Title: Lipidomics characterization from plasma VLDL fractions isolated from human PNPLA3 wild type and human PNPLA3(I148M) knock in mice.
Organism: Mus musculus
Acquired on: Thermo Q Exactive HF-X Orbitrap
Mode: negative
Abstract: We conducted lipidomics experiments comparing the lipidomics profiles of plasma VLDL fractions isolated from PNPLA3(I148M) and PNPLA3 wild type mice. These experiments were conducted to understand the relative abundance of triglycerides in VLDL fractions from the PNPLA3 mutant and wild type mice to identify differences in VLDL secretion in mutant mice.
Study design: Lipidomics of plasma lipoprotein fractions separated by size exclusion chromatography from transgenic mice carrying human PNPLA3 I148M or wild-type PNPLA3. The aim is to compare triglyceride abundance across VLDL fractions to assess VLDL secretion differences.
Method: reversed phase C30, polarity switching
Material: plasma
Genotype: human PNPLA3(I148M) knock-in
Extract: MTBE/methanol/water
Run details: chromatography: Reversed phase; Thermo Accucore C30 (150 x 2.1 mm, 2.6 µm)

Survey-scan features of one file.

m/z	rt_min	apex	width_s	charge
586.8381	9.25	5.8e4	12	-
346.9974	9.27	8.7e4	70	-
301.5281	9.28	6.4e4	11	-
237.0756	9.28	6.4e4	19	-
285.9091	9.28	5.8e4	6	-
353.9547	9.30	8.9e4	22	-
262.9896	9.30	7.8e4	4	-
384.9484	9.30	6.1e4	11	-
658.8196	9.31	6.3e4	7	-
224.8869	9.33	1.3e5	13	-
638.8134	9.33	5.4e4	24	-
582.9087	9.34	8.4e4	11	-
756.9460	9.34	6.7e4	9	-
536.9293	9.36	1.1e5	56	-
640.8100	9.38	8.8e4	17	-
229.0082	9.38	4.9e4	7	-
248.8300	9.40	1.1e5	16	-
249.1197	9.40	9.3e4	9	-
230.0414	9.40	6.5e4	19	-
735.5824	9.41	7.5e4	16	-
472.9362	9.41	6.8e4	14	-
838.9477	9.43	7.7e4	7	-
224.8820	9.44	1.2e5	17	-
642.8071	9.44	6.0e4	28	-
227.0280	9.44	4.9e4	11	-
534.9311	9.46	7.4e4	18	-
658.8200	9.46	7.3e4	15	-
616.8698	9.46	5.9e4	28	-
372.1274	9.47	6.4e4	8	-
243.0604	9.47	6.1e4	10	-
316.9610	9.47	5.0e4	7	-
610.8422	9.49	7.0e4	28	-
458.8947	9.49	5.8e4	22	-
248.9380	9.50	1.7e5	13	-
249.2145	9.52	9.2e4	9	-
280.0899	9.52	6.2e4	9	-
484.9550	9.53	9.6e4	54	-
304.9144	9.53	9.2e4	12	-
403.0932	9.53	5.7e4	6	-
582.8819	9.53	5.2e4	13	-
250.1604	9.55	8.6e4	31	-
237.0756	9.55	6.5e4	7	-
920.9500	9.56	5.6e4	8	-
642.8075	9.58	6.6e4	6	-
299.0980	9.59	9.0e4	26	-
248.8271	9.61	1.1e5	6	-
243.0604	9.62	9.4e4	15	-
458.8945	9.64	8.5e4	13	-
552.9425	9.64	7.3e4	30	-
688.9583	9.64	6.0e4	9	-
224.8861	9.65	1.3e5	17	-
384.9483	9.65	6.2e4	15	-
311.1692	9.66	7.9e4	20	-
248.7299	9.68	1.1e5	17	-
208.0725	9.68	6.8e4	27	-
230.0415	9.69	5.8e4	4	-
362.8758	9.71	4.6e4	14	-
262.9897	9.74	8.1e4	29	-
203.0600	9.74	5.0e4	7	-
285.9095	9.75	9.3e4	15	-
294.9539	9.75	7.9e4	14	-
642.8067	9.77	7.5e4	19	-
237.0756	9.77	7.2e4	9	-
239.0672	9.77	4.9e4	9	-
224.8814	9.78	1.3e5	8	-
325.1845	9.78	7.8e4	26	-
582.9086	9.81	7.6e4	28	-
227.0279	9.83	5.9e4	7	-
224.8850	9.89	1.2e5	7	-
726.6458	9.89	9.5e4	58	-
249.9640	9.92	9.1e4	10	-
466.9444	9.92	7.0e4	5	-
248.8278	9.93	1.2e5	28	-
624.8593	9.93	8.3e4	48	-
280.0899	9.93	6.4e4	14	-
500.9068	9.93	5.3e4	9	-
458.8942	9.93	5.1e4	6	-
224.8806	9.95	1.2e5	5	-
304.9144	9.95	6.0e4	12	-
247.7943	9.97	8.9e4	12	-
343.1240	9.97	7.4e4	57	-
267.0680	9.97	6.1e4	11	-
353.9548	9.99	8.2e4	36	-
372.1273	10.00	7.4e4	11	-
224.8845	10.03	1.1e5	17	-
688.9581	10.03	5.8e4	11	-
212.9648	10.05	7.8e4	64	-
301.5242	10.05	6.4e4	6	-
658.8203	10.05	5.2e4	5	-
311.0478	10.08	7.4e4	4	-
249.0399	10.09	2.1e5	8	-
249.0099	10.09	1.6e5	10	-
249.1163	10.11	9.8e4	14	-
582.8819	10.11	7.8e4	28	-
311.1690	10.12	8.1e4	13	-
236.9298	10.12	7.3e4	20	-
248.7305	10.14	9.1e4	12	-
384.9484	10.15	1.1e5	19	-
500.9068	10.15	8.5e4	26	-
425.4002	10.15	4.8e4	4	-
